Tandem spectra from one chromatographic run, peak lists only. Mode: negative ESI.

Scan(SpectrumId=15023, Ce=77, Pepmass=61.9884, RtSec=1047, mz_array=[45.9935, 61.9885], intensity_array=[66, 999])

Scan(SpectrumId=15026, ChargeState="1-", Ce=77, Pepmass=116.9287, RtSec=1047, mz_array=[73.0296, 99.9260, 116.9288], intensity_array=[58, 351, 999])

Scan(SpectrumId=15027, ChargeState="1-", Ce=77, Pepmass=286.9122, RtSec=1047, mz_array=[62.9731, 154.9485, 214.9149, 232.9254], intensity_array=[65, 139, 322, 999])

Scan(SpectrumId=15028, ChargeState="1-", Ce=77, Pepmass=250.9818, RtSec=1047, mz_array=[78.1397, 86.3216, 91.3548, 102.0064, 108.2361], intensity_array=[995, 989, 978, 973, 999])

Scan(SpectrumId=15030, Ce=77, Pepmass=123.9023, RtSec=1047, mz_array=[41.0147, 77.9560, 94.0302, 97.0745, 123.9022], intensity_array=[96, 83, 157, 77, 999])

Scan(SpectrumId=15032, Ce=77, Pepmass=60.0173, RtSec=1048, mz_array=[59.9854, 60.0173], intensity_array=[6, 999])

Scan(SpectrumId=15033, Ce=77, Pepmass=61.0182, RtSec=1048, mz_array=[60.9933, 61.0182], intensity_array=[11, 999])

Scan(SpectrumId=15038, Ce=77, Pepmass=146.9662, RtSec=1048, mz_array=[61.9885, 85.0295, 87.0092, 110.9166], intensity_array=[999, 66, 99, 63])

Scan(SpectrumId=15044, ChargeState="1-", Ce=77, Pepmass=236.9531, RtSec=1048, mz_array=[99.9260, 100.9335, 116.9288, 194.9823], intensity_array=[359, 55, 999, 64])

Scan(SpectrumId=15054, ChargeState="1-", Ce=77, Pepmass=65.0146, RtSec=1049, mz_array=[64.0069, 65.0147], intensity_array=[43, 999])

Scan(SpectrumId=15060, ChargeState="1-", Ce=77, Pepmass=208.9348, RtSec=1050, mz_array=[48.7021, 49.7285, 49.8445, 51.7934, 54.0091, 54.5740, 62.7649, 99.1172, 105.7926, 129.1791], intensity_array=[775, 805, 804, 805, 728, 766, 759, 999, 726, 815])

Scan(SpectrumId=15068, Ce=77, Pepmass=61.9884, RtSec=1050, mz_array=[45.9936, 61.9885], intensity_array=[69, 999])

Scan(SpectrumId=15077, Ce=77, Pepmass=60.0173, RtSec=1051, mz_array=[60.0173], intensity_array=[999])

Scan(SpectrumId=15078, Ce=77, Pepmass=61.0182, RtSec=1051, mz_array=[60.9933, 61.0182], intensity_array=[9, 999])

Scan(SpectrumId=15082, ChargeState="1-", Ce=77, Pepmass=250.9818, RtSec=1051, mz_array=[52.9267, 97.7985, 123.1508], intensity_array=[719, 883, 999])

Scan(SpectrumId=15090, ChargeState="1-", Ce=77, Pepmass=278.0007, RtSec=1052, mz_array=[52.1083, 61.9885, 166.6042, 224.9099], intensity_array=[999, 988, 876, 911])

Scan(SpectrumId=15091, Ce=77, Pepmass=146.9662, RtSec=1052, mz_array=[51.8541, 61.9885, 65.1998, 79.4919, 83.9709, 98.4026, 98.8328, 134.4686, 142.3864], intensity_array=[80, 999, 62, 63, 72, 65, 61, 72, 81])

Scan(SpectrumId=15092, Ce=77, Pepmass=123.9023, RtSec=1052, mz_array=[41.0146, 82.0418, 94.0300, 123.9022], intensity_array=[254, 144, 151, 999])

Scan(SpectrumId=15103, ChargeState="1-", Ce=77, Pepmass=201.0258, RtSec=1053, mz_array=[59.0139, 78.0750, 157.0364, 159.0152, 201.0253], intensity_array=[999, 12, 64, 14, 80])

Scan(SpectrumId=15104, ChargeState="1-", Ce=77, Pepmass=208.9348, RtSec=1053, mz_array=[50.8774, 52.7817, 53.4144, 154.9476], intensity_array=[839, 805, 844, 999])

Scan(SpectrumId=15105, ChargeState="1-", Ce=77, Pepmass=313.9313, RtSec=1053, mz_array=[60.0386, 61.9885, 78.1049, 221.0173], intensity_array=[62, 999, 63, 64])

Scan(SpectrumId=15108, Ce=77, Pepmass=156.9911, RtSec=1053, mz_array=[59.0140, 74.4427, 80.2066, 88.1515, 98.5289, 105.2781, 142.7039], intensity_array=[999, 106, 106, 101, 111, 101, 99])

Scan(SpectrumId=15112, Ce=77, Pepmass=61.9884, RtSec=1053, mz_array=[45.9935, 61.9885], intensity_array=[65, 999])

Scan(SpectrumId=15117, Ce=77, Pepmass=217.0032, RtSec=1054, mz_array=[49.0866, 59.0138, 79.4594, 103.0432, 168.3006, 174.9929], intensity_array=[101, 999, 95, 94, 108, 331])

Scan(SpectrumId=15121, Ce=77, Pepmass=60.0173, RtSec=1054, mz_array=[60.0173], intensity_array=[999])

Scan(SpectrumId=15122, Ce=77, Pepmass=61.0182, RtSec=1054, mz_array=[56.9312, 61.0182], intensity_array=[5, 999])

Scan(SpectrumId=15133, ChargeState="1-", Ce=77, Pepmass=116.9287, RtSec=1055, mz_array=[46.0637, 73.0296, 99.9260, 116.9288], intensity_array=[14, 48, 357, 999])

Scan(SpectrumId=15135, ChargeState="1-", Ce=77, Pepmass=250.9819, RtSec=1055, mz_array=[53.5989, 57.5623, 81.4063, 86.7198, 88.7016, 199.1656, 242.8192], intensity_array=[891, 920, 962, 953, 914, 999, 977])

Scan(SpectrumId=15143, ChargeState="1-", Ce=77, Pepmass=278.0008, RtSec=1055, mz_array=[58.0098, 61.9886, 113.0342, 129.8638], intensity_array=[554, 999, 570, 592])

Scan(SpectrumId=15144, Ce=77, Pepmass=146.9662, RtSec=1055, mz_array=[50.4735, 61.9885, 64.3410, 65.5904, 80.4074, 82.7752, 105.8801], intensity_array=[79, 999, 64, 74, 69, 67, 70])

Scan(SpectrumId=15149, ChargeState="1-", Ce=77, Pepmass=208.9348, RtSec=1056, mz_array=[56.8182, 92.1726, 94.0528, 135.3310, 169.8517], intensity_array=[999, 943, 944, 905, 866])

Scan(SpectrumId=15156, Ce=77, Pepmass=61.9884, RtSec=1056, mz_array=[45.9935, 61.9885], intensity_array=[69, 999])

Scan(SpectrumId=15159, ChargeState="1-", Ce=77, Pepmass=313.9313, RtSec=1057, mz_array=[61.9885, 65.6658, 70.1034, 78.2867, 143.3505, 214.0322], intensity_array=[999, 86, 90, 90, 106, 87])

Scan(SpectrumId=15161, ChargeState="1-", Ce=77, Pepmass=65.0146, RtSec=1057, mz_array=[49.1354, 65.0147], intensity_array=[14, 999])

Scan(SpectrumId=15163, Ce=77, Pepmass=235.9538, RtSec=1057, mz_array=[59.0141, 95.2814, 112.4413, 211.1754, 225.5521], intensity_array=[999, 679, 618, 623, 640])

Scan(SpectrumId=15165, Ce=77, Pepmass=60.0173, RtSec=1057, mz_array=[59.9855, 60.0173], intensity_array=[6, 999])

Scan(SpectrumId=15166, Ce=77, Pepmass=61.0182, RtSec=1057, mz_array=[60.9933, 61.0182], intensity_array=[7, 999])

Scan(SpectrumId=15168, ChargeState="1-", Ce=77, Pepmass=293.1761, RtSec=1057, mz_array=[220.1472, 221.1547, 236.1050, 274.8818], intensity_array=[528, 999, 647, 454])

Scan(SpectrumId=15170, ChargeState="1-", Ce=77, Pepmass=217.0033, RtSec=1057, mz_array=[56.4942, 59.0139, 60.4886, 84.5413, 105.5485, 174.9934, 175.6300, 202.5156, 217.0027], intensity_array=[87, 999, 81, 81, 93, 290, 82, 99, 126])

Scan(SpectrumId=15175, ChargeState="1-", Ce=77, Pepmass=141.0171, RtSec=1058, mz_array=[59.0139, 113.0706, 125.0363, 141.0191], intensity_array=[999, 18, 11, 12])

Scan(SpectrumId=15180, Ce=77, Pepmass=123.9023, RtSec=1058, mz_array=[41.3706, 45.2500, 68.4988, 94.0302, 112.8724, 123.9024], intensity_array=[76, 89, 92, 160, 76, 999])

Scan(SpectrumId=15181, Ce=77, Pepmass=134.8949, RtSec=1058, mz_array=[44.9947, 59.9165, 99.9263, 134.8949], intensity_array=[57, 60, 149, 999])

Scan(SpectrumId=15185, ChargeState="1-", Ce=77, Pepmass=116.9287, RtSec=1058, mz_array=[73.0296, 99.9260, 116.9288], intensity_array=[63, 304, 999])

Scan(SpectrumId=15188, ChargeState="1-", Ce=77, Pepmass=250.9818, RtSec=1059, mz_array=[50.1087, 65.3169, 68.2375, 87.1422, 130.4312, 157.2077, 218.8641], intensity_array=[856, 872, 940, 999, 918, 876, 833])

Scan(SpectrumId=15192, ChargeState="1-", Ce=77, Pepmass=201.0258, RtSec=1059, mz_array=[53.7901, 59.0139, 59.6591, 157.0364, 201.0255], intensity_array=[12, 999, 12, 60, 91])

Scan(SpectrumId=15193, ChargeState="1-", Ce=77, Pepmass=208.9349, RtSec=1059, mz_array=[51.8553, 53.6839, 59.9209, 67.9254, 94.5435, 99.1446, 155.9519], intensity_array=[943, 974, 999, 990, 882, 916, 902])

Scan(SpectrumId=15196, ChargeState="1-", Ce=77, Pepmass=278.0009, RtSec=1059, mz_array=[59.6022, 61.9886, 174.1622, 184.0238, 276.4514], intensity_array=[780, 999, 854, 819, 814])

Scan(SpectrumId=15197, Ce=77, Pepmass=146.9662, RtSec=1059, mz_array=[42.4999, 44.4287, 46.2948, 61.9885, 68.3212, 69.0347, 82.2632, 85.0302, 86.4256, 90.2951, 92.8537], intensity_array=[72, 80, 98, 999, 77, 80, 72, 82, 98, 76, 78])

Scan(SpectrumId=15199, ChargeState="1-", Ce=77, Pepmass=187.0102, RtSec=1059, mz_array=[44.9285, 44.9983, 59.0141, 159.0153], intensity_array=[368, 682, 999, 621])

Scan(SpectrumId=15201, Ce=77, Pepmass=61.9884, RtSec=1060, mz_array=[45.9935, 61.9885], intensity_array=[66, 999])

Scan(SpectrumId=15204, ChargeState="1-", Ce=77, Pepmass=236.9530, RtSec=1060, mz_array=[59.0142, 76.9702, 99.9261, 101.8661, 116.9287, 194.9819], intensity_array=[53, 57, 305, 45, 999, 88])

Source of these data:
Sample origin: Escherichia coli
Instrument: Thermo Orbitrap Exploris 240
Strain: clinical isolate
Material: bacterial cell pellet
Dose: 4x MIC
Time: 0 h
Data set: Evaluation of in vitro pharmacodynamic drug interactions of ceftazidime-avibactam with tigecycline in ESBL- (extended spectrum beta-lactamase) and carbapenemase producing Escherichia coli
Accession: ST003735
